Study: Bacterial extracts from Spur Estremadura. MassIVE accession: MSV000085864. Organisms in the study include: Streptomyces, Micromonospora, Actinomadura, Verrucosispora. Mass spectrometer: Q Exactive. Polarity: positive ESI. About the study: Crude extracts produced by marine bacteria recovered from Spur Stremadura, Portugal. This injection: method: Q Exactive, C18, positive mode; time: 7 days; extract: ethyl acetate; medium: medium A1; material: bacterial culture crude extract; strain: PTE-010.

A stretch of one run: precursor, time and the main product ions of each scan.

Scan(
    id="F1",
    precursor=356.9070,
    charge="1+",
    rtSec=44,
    ms2=[(90.977,100),(106.951,22),(219.984,3),(220.934,81),(288.921,39),(289.040,4)]
)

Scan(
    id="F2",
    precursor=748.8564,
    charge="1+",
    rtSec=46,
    ms2=[(90.977,92),(158.964,59),(204.956,22),(226.951,100),(246.946,4),(272.944,57),(335.101,3),(340.932,15),(356.769,3),(408.919,23),(476.906,4),(477.181,3),(547.418,4)]
)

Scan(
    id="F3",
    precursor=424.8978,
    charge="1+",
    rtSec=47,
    ms2=[(87.977,7),(90.977,100),(106.951,15),(158.964,5),(174.938,4),(214.105,4),(220.933,68),(226.952,3),(277.000,6),(288.921,49),(289.041,27)]
)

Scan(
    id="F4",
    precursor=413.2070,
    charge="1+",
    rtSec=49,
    ms2=[(87.045,7),(90.977,3),(140.088,1),(158.098,36),(174.113,4),(180.080,8),(256.115,7),(331.203,33),(413.207,100)]
)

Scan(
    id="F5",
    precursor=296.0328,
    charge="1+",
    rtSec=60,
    ms2=[(80.948,3),(97.077,4),(125.071,6),(136.062,5),(164.093,9),(197.001,5),(208.883,5),(211.016,53),(226.894,9),(227.011,39),(229.027,100),(245.022,26),(255.006,45),(272.832,3),(273.017,95)]
)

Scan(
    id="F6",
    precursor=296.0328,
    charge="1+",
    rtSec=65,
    ms2=[(97.077,3),(125.071,6),(197.001,5),(211.016,52),(227.011,39),(229.027,100),(245.022,23),(255.006,45),(273.017,88)]
)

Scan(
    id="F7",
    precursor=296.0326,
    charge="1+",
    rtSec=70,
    ms2=[(87.044,4),(90.977,4),(97.077,4),(125.071,6),(150.077,20),(197.001,4),(211.016,54),(227.011,36),(229.027,100),(245.022,25),(255.006,52),(273.017,100)]
)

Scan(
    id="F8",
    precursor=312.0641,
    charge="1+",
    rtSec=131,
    ms2=[(112.051,7),(156.970,4),(165.054,4),(173.001,4),(186.980,3),(197.000,6),(200.996,7),(227.048,28),(241.027,10),(243.043,30),(245.058,73),(247.905,3),(261.053,20),(265.916,3),(266.981,3),(271.037,28),(289.048,100),(289.080,6),(307.059,3)]
)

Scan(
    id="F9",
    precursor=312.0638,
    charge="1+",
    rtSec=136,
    ms2=[(112.051,3),(173.000,4),(186.021,3),(186.980,3),(200.996,7),(202.975,3),(225.031,3),(227.047,26),(237.075,4),(241.027,13),(243.043,24),(245.058,64),(261.053,15),(271.037,23),(289.048,100)]
)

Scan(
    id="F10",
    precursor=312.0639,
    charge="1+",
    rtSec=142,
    ms2=[(101.964,3),(102.092,9),(112.051,10),(149.023,3),(173.001,5),(200.996,5),(227.047,25),(237.075,5),(241.027,12),(243.043,27),(245.058,62),(261.054,15),(271.037,22),(289.048,100)]
)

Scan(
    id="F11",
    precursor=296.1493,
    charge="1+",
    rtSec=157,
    ms2=[(90.977,13),(149.023,56),(164.093,28),(193.049,9),(207.983,4),(263.843,4),(264.809,4),(296.150,100)]
)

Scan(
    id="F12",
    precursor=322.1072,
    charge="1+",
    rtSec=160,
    ms2=[(84.960,62),(88.076,11),(90.977,15),(91.055,4),(102.971,8),(106.087,4),(132.081,3),(159.027,7),(160.032,4),(178.062,17),(185.153,5),(216.123,12),(225.914,6),(234.071,4),(253.087,5),(255.879,5),(257.872,8),(271.096,25),(281.082,5),(289.107,12),(299.091,100),(317.102,35),(322.104,11)]
)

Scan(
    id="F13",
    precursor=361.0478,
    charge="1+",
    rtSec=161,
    ms2=[(87.977,5),(199.087,8),(209.001,8),(272.050,4),(305.056,3),(315.055,12),(317.056,5),(333.053,100),(361.047,17)]
)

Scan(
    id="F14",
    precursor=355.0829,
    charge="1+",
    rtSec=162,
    ms2=[(90.977,10),(210.009,10),(226.004,7),(228.019,4),(252.991,3),(253.998,100),(272.009,18),(296.045,11),(314.056,15),(332.068,9)]
)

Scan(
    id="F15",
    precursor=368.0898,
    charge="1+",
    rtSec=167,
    ms2=[(98.984,5),(114.091,10),(132.066,4),(219.111,4),(224.996,7),(240.990,5),(243.006,9),(281.056,26),(283.074,39),(297.052,8),(299.066,56),(301.084,46),(306.381,4),(306.721,5),(309.053,10),(317.078,10),(323.086,5),(327.063,100),(345.074,63)]
)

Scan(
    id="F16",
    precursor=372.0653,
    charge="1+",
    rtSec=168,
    ms2=[(90.977,9),(98.985,100),(108.842,6),(129.055,9),(174.979,7),(174.992,36),(225.967,11),(251.000,17),(269.993,11),(301.050,7),(306.372,8)]
)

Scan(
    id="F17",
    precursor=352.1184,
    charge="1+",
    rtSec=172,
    ms2=[(84.960,42),(102.971,5),(116.144,5),(136.062,48),(202.108,6),(220.119,95),(265.085,4),(283.096,21),(287.092,4),(288.094,4),(301.107,53),(306.106,4),(311.091,22),(319.117,13),(329.102,100),(347.112,23),(352.118,4)]
)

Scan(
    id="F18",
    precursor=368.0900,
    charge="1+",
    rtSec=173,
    ms2=[(185.001,4),(209.128,4),(211.016,4),(240.990,4),(257.022,6),(281.057,9),(283.074,39),(297.053,12),(299.068,64),(301.084,48),(317.080,8),(327.063,100),(345.074,73),(368.090,4)]
)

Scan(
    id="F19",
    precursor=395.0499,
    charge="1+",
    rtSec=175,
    ms2=[(84.960,8),(206.062,4),(249.120,74),(259.115,16),(306.362,7),(331.105,17),(349.046,100),(349.110,9),(367.050,5)]
)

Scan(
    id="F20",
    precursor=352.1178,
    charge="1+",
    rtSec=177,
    ms2=[(84.960,33),(102.971,4),(136.061,3),(220.119,4),(265.086,6),(283.096,26),(288.094,5),(301.107,75),(306.132,13),(311.091,32),(319.117,11),(329.102,100),(347.112,20)]
)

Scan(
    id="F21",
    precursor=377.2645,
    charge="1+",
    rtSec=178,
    ms2=[(101.060,73),(102.092,3),(202.144,100),(377.264,13)]
)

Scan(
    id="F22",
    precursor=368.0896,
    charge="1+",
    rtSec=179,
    ms2=[(211.016,3),(240.990,4),(257.022,5),(281.058,10),(283.073,28),(286.057,3),(297.053,7),(299.036,3),(299.068,68),(301.084,36),(304.067,7),(317.079,8),(327.063,100),(345.074,51)]
)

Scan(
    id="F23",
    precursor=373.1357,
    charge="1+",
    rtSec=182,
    ms2=[(90.977,10),(122.071,20),(123.079,83),(241.133,100),(275.150,6),(293.160,31),(373.135,27)]
)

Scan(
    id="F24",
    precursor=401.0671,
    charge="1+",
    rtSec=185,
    ms2=[(165.971,5),(179.987,5),(231.034,5),(239.983,5),(240.991,11),(243.976,3),(258.046,3),(268.985,5),(276.019,7),(285.032,5),(286.039,23),(288.018,12),(289.026,11),(290.034,4),(299.010,3),(300.018,3),(303.041,3),(304.015,6),(304.050,12),(306.383,4),(314.034,95),(316.013,30),(317.022,4),(318.029,31),(331.034,4),(332.047,40),(336.038,4),(360.041,81),(378.051,100),(401.066,4)]
)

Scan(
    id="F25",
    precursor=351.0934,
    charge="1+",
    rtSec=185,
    ms2=[(90.977,59),(214.032,4),(283.105,100),(287.090,3),(305.087,42),(305.126,11)]
)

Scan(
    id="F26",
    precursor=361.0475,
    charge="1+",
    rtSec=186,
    ms2=[(110.072,63),(123.079,42),(124.087,100),(202.031,3),(221.139,3),(282.115,5),(315.042,8),(317.057,5),(333.053,30),(361.045,8)]
)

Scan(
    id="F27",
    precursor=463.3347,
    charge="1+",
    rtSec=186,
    ms2=[(161.096,8),(175.112,8),(189.127,5),(245.190,4),(358.255,100),(463.332,50)]
)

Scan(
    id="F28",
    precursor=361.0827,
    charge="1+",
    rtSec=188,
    ms2=[(110.072,69),(123.079,43),(124.087,100),(221.139,3),(282.114,5),(315.042,3),(333.053,15),(361.082,4)]
)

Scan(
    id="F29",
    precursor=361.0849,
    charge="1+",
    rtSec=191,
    ms2=[(110.072,68),(123.079,46),(124.087,100),(188.984,3),(282.113,5),(292.045,5),(297.078,4),(333.052,14),(361.087,5)]
)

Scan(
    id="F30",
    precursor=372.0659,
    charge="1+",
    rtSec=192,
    ms2=[(89.108,5),(89.987,3),(90.977,4),(98.985,100),(111.031,4),(118.086,4),(129.055,4),(147.067,5),(148.069,4),(174.992,41),(251.000,30),(282.909,5),(327.007,10),(351.935,4)]
)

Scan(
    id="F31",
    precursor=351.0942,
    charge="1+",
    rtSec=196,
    ms2=[(90.977,100),(283.105,81),(283.151,41),(305.087,34)]
)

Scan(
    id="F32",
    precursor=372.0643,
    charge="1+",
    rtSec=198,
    ms2=[(98.985,100),(154.074,12),(155.077,8),(174.992,38),(251.000,29),(253.997,4),(255.003,9),(327.010,9),(331.072,8),(349.081,10)]
)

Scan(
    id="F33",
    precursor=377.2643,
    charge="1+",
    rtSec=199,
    ms2=[(84.960,10),(101.060,31),(142.123,8),(160.133,100),(244.154,28),(285.112,7),(295.096,4),(303.122,3),(313.107,39),(331.118,10),(377.264,14)]
)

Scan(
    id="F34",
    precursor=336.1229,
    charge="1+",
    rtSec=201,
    ms2=[(84.960,59),(86.097,55),(89.060,4),(102.971,4),(151.096,3),(267.102,5),(285.112,30),(295.095,10),(295.187,5),(303.123,16),(313.107,100),(331.117,36),(336.124,5)]
)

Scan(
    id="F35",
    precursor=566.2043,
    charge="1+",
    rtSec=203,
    ms2=[(124.076,8),(139.135,4),(141.995,5),(154.074,5),(156.982,3),(167.131,9),(210.009,8),(226.003,15),(228.019,9),(240.990,5),(252.990,5),(253.971,5),(253.998,100),(266.035,6),(267.007,5),(272.009,15),(282.066,19),(284.081,4),(285.054,3),(285.091,5),(296.044,8),(301.085,3),(310.061,15),(311.069,5),(327.873,3),(328.074,14),(329.079,8),(356.066,95),(374.078,7),(435.134,3),(474.191,8),(492.201,5),(510.212,9),(524.186,4),(538.208,16)]
)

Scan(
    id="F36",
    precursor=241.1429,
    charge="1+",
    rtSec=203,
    ms2=[(79.055,15),(81.070,15),(83.049,8),(90.977,10),(91.055,36),(93.070,29),(95.049,7),(95.086,15),(97.065,9),(105.070,16),(107.086,36),(111.081,6),(117.070,44),(119.086,100),(121.065,8),(121.102,8),(131.086,13),(133.101,22),(135.117,50),(137.096,35),(141.091,8),(143.085,9),(145.101,19),(147.080,50),(159.117,47),(161.096,27),(163.111,17),(165.091,11),(177.128,12),(179.106,10),(181.121,15),(187.111,18),(199.132,43),(205.122,49),(223.131,20),(241.142,97)]
)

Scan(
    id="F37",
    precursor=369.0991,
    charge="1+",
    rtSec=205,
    ms2=[(90.977,22),(158.964,6),(210.008,12),(226.003,9),(228.019,6),(253.998,100),(272.008,10),(328.071,13),(346.082,7)]
)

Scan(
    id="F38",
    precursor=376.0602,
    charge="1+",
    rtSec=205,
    ms2=[(98.985,100),(118.032,36),(166.036,3),(174.992,10),(176.989,25),(211.144,30),(243.149,3),(244.152,7),(252.997,12),(254.994,6),(258.981,3),(306.338,4),(306.368,6),(331.002,8),(362.667,4),(372.084,3)]
)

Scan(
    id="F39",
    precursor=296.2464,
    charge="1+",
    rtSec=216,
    ms2=[(87.045,3),(99.081,5),(115.076,3),(117.091,100),(130.086,5),(134.096,4),(135.102,4),(175.133,27),(228.174,6),(233.175,3),(246.186,6),(251.185,96),(260.201,11),(278.211,7)]
)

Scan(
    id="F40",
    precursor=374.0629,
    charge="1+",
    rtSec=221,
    ms2=[(98.985,100),(174.992,28),(176.989,13),(251.000,8),(252.997,14),(329.005,8)]
)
